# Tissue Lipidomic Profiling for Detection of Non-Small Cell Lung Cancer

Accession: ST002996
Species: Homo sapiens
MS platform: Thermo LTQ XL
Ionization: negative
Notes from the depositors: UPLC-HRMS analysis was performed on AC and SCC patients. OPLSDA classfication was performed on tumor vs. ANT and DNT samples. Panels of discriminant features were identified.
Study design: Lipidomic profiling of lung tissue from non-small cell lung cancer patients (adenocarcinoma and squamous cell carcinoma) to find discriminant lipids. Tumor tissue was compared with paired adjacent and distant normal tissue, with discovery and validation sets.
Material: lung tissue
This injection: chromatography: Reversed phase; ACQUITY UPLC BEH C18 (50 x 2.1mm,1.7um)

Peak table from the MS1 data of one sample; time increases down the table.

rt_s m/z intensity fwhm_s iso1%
34 246.8732 2.9e5 13 -
34 290.8550 2.6e5 13 -
34 372.8191 2.2e5 14 -
34 222.9824 1.8e5 11 -
35 312.8636 5.2e5 13 -
35 240.9280 5.0e5 14 -
35 196.0215 4.2e5 14 -
35 322.8923 4.1e5 13 -
35 234.8470 3.9e5 10 -
35 132.0109 3.9e5 17 -
35 189.9876 3.9e5 16 -
35 143.0335 3.7e5 6 -
35 118.9292 3.3e5 15 -
35 227.9437 2.8e5 15 -
35 267.0202 2.6e5 9 -
35 256.9022 2.5e5 13 -
35 248.0532 2.4e5 17 -
35 186.1122 2.4e5 11 -
35 257.9335 2.0e5 11 -
35 137.0229 1.9e5 29 -
37 172.0212 4.5e5 9 -
37 335.0605 4.3e5 18 -
37 254.9049 4.1e5 16 -
37 117.0541 3.9e5 20 -
37 316.9472 3.8e5 16 -
37 197.9692 3.3e5 20 -
37 423.1388 3.3e5 7 -
37 304.0020 3.3e5 10 -
37 172.9844 3.2e5 11 -
37 528.1766 3.1e5 11 -
37 346.2148 2.8e5 8 -
37 353.8257 2.8e5 9 -
37 110.9837 2.5e5 22 -
37 260.9978 2.5e5 16 -
37 237.9727 2.3e5 10 -
37 200.0164 2.0e5 18 -
39 239.0916 4.5e5 10 -
39 348.2305 4.1e5 12 -
39 364.2256 3.9e5 10 -
39 332.9214 3.0e5 7 -
